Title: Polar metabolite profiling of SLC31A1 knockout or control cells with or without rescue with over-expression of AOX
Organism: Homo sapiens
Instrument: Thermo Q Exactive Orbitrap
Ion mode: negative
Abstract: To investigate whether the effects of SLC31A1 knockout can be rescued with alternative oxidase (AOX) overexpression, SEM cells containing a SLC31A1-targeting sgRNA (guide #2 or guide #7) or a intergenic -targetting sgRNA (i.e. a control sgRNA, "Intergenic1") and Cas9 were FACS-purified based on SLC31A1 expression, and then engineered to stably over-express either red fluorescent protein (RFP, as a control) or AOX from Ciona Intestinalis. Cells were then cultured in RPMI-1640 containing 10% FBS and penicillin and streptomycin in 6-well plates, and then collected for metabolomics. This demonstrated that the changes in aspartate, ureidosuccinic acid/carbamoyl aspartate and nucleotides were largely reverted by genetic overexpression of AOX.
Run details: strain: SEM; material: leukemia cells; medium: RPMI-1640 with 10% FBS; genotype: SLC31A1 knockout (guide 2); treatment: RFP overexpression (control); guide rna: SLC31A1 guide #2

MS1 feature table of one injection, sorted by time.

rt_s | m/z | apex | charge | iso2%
712 | 129.056 | 1.0e5 | - | -
712 | 112.012 | 9.8e4 | - | -
712 | 107.995 | 9.0e4 | - | -
712 | 287.953 | 7.5e4 | - | -
714 | 136.994 | 1.2e6 | - | -
714 | 151.994 | 1.0e6 | - | -
714 | 135.986 | 8.0e5 | - | -
714 | 110.991 | 6.1e5 | - | -
714 | 294.994 | 1.8e5 | - | -
714 | 449.076 | 1.8e5 | - | -
714 | 166.015 | 1.5e5 | - | -
714 | 134.047 | 1.3e5 | - | -
714 | 458.903 | 1.3e5 | - | -
714 | 170.995 | 1.2e5 | - | -
714 | 507.101 | 1.1e5 | - | -
714 | 361.053 | 1.1e5 | - | -
714 | 422.067 | 1.1e5 | - | -
714 | 408.087 | 9.0e4 | - | -
714 | 148.955 | 8.9e4 | - | -
714 | 309.965 | 8.6e4 | - | -
714 | 516.966 | 7.6e4 | - | -
715 | 197.977 | 1.2e6 | - | -
715 | 198.986 | 9.8e5 | - | -
715 | 197.994 | 9.4e5 | - | -
715 | 154.003 | 5.5e5 | - | -
715 | 244.046 | 4.7e5 | - | -
715 | 124.994 | 4.6e5 | - | -
715 | 96.004 | 1.7e5 | - | -
715 | 583.117 | 1.6e5 | 1 | -
715 | 100.988 | 1.4e5 | - | -
715 | 110.970 | 8.4e4 | - | -
715 | 165.067 | 8.4e4 | - | -
715 | 254.991 | 7.5e4 | - | -
717 | 318.047 | 2.6e5 | - | -
717 | 219.969 | 2.1e5 | - | -
717 | 197.965 | 1.7e5 | - | -
717 | 146.025 | 1.5e5 | - | -
717 | 156.004 | 1.3e5 | - | -
717 | 300.037 | 1.3e5 | - | -
717 | 150.002 | 1.1e5 | - | -
717 | 153.982 | 1.0e5 | - | -
717 | 310.989 | 7.5e4 | - | -
717 | 181.992 | 7.3e4 | - | -
717 | 251.962 | 7.2e4 | - | -
717 | 424.082 | 7.2e4 | - | -
718 | 338.990 | 4.0e5 | - | -
719 | 154.003 | 6.2e5 | - | -
719 | 247.010 | 5.1e5 | 1 | -
719 | 226.018 | 4.7e5 | - | -
719 | 257.982 | 2.9e5 | - | -
719 | 153.946 | 2.7e5 | - | -
719 | 265.020 | 2.1e5 | - | -
719 | 454.093 | 1.9e5 | - | -
719 | 390.982 | 1.8e5 | - | -
719 | 229.959 | 1.4e5 | - | -
719 | 360.070 | 9.4e4 | - | -
719 | 145.051 | 9.4e4 | - | -
719 | 243.015 | 8.2e4 | - | -
719 | 413.094 | 7.2e4 | - | -
720 | 359.026 | 4.8e5 | 1 | -
720 | 131.035 | 1.5e5 | - | -
720 | 198.014 | 1.4e5 | - | -
720 | 171.988 | 8.0e4 | - | -
722 | 333.047 | 1.4e6 | - | -
722 | 453.089 | 8.2e5 | - | -
722 | 421.063 | 5.4e5 | - | -
722 | 153.991 | 4.7e5 | - | -
722 | 321.047 | 3.7e5 | 1 | -
722 | 604.071 | 2.2e5 | 1 | -
722 | 112.988 | 1.9e5 | - | -
722 | 201.040 | 1.3e5 | - | -
722 | 96.009 | 1.2e5 | - | -
722 | 538.085 | 1.1e5 | - | -
722 | 123.995 | 1.0e5 | - | -
722 | 249.025 | 8.7e4 | - | -
722 | 193.036 | 7.7e4 | - | -
722 | 241.036 | 7.7e4 | - | -
722 | 495.080 | 7.7e4 | - | -
722 | 169.008 | 7.6e4 | - | -
723 | 197.997 | 5.8e5 | - | -
723 | 212.003 | 4.1e5 | - | -
723 | 154.004 | 3.5e5 | - | -
723 | 469.084 | 2.5e5 | 1 | -
723 | 185.009 | 1.4e5 | - | -
723 | 357.047 | 1.3e5 | - | -
723 | 301.021 | 1.2e5 | - | -
723 | 171.030 | 1.0e5 | - | -
723 | 297.083 | 9.2e4 | - | -
724 | 306.986 | 8.3e5 | - | -
724 | 257.982 | 6.6e5 | - | -
724 | 259.986 | 1.2e5 | - | -
724 | 425.039 | 1.2e5 | - | -
725 | 197.999 | 2.0e5 | - | -
725 | 203.020 | 1.2e5 | - | -
725 | 369.000 | 9.5e4 | - | -
725 | 127.999 | 8.7e4 | - | -
725 | 236.998 | 7.4e4 | - | -
726 | 263.041 | 2.6e5 | - | -
726 | 229.977 | 2.0e5 | - | -
726 | 274.057 | 1.3e5 | - | -
726 | 185.987 | 1.2e5 | - | -
726 | 497.079 | 1.0e5 | - | -
726 | 647.087 | 7.8e4 | - | -
727 | 481.978 | 7.3e4 | - | -
728 | 380.053 | 1.0e6 | - | -
728 | 363.038 | 9.9e5 | 1 | -
728 | 461.058 | 9.4e5 | 1 | -
728 | 87.009 | 5.5e5 | - | -
728 | 335.063 | 4.0e5 | - | -
728 | 449.094 | 1.1e5 | - | -
728 | 491.105 | 8.8e4 | - | -
729 | 257.982 | 4.7e5 | - | -
729 | 173.009 | 1.3e6 | 1 | -
729 | 108.004 | 4.1e5 | - | -
729 | 85.030 | 3.7e5 | - | -
729 | 237.025 | 1.8e5 | - | -
729 | 118.030 | 8.7e4 | - | -
729 | 138.002 | 7.4e4 | - | -
731 | 287.041 | 1.8e5 | - | -
731 | 96.977 | 1.7e5 | - | -
731 | 130.023 | 1.4e5 | - | -
731 | 535.094 | 8.7e4 | - | -
732 | 304.079 | 5.9e5 | 1 | 2
732 | 259.046 | 5.8e5 | 1 | -
732 | 362.042 | 2.6e5 | - | -
732 | 267.072 | 2.4e5 | 1 | -
732 | 112.988 | 2.3e5 | - | -
732 | 286.068 | 2.0e5 | 1 | -
732 | 420.048 | 9.8e4 | - | -
732 | 487.073 | 7.7e4 | - | -
732 | 177.041 | 7.4e4 | - | -
734 | 257.031 | 4.1e5 | 1 | -
734 | 421.044 | 3.7e5 | 1 | -
734 | 291.036 | 3.2e5 | - | -
734 | 247.046 | 1.2e5 | - | -
734 | 385.063 | 1.2e5 | - | -
734 | 219.051 | 1.1e5 | - | -
734 | 599.112 | 9.4e4 | - | -
734 | 72.993 | 8.8e4 | - | -
734 | 288.036 | 8.0e4 | - | -
735 | 339.058 | 8.5e5 | 1 | -
735 | 116.983 | 8.2e5 | - | -
735 | 449.057 | 2.2e5 | - | -
735 | 119.035 | 1.3e5 | - | -
735 | 345.047 | 8.5e4 | - | -
735 | 153.946 | 7.5e4 | - | -
735 | 251.041 | 7.5e4 | - | -
735 | 197.914 | 7.3e4 | - | -
737 | 257.982 | 3.2e5 | - | -
737 | 565.105 | 1.3e5 | - | -
737 | 197.978 | 1.6e5 | - | -
738 | 307.031 | 4.4e5 | 1 | -
738 | 431.048 | 1.8e5 | - | -
738 | 378.049 | 2.2e5 | 1 | -
738 | 533.079 | 1.4e5 | - | -
738 | 115.040 | 1.1e5 | - | -
738 | 377.053 | 7.7e4 | - | -
740 | 611.114 | 7.8e4 | - | -
740 | 128.035 | 8.5e5 | - | -
742 | 137.036 | 1.5e5 | - | -
743 | 123.999 | 1.4e6 | - | -
743 | 265.020 | 1.3e5 | - | -
743 | 154.003 | 1.3e5 | - | -
743 | 509.079 | 7.4e4 | - | -
744 | 383.047 | 2.8e5 | - | -
744 | 405.068 | 1.6e5 | - | -
744 | 422.089 | 7.9e4 | - | -
745 | 249.025 | 1.8e5 | - | -
745 | 403.053 | 1.5e5 | 1 | -
745 | 193.008 | 1.2e5 | - | -
745 | 140.035 | 9.6e4 | - | -
745 | 356.027 | 7.6e4 | - | -
746 | 317.052 | 1.0e5 | - | -
746 | 97.029 | 7.1e4 | - | -
748 | 87.009 | 5.1e5 | - | -
748 | 154.003 | 1.2e5 | - | -
749 | 312.037 | 4.0e5 | 1 | -
749 | 216.015 | 1.3e6 | 1 | -
749 | 257.982 | 6.6e5 | - | -
749 | 125.024 | 3.0e5 | - | -
749 | 371.026 | 2.2e5 | 1 | -
749 | 391.053 | 1.4e5 | - | -
749 | 189.041 | 1.1e5 | - | -
749 | 259.985 | 1.1e5 | - | -
751 | 172.025 | 5.2e5 | - | -
751 | 261.025 | 4.3e5 | 1 | -
751 | 153.990 | 1.0e5 | - | -
752 | 112.988 | 2.0e5 | - | -
754 | 451.074 | 3.0e5 | - | -
754 | 387.058 | 2.0e5 | - | -
754 | 427.054 | 1.3e5 | - | -
754 | 339.047 | 1.3e5 | - | -
755 | 306.986 | 8.0e5 | 1 | -
755 | 257.982 | 4.9e5 | 1 | 20
755 | 361.042 | 5.4e5 | - | -
755 | 309.047 | 1.7e5 | - | -
755 | 381.032 | 1.7e5 | - | -
755 | 112.999 | 8.2e4 | - | -
757 | 567.123 | 9.8e4 | 1 | -
759 | 353.037 | 3.0e5 | 1 | -
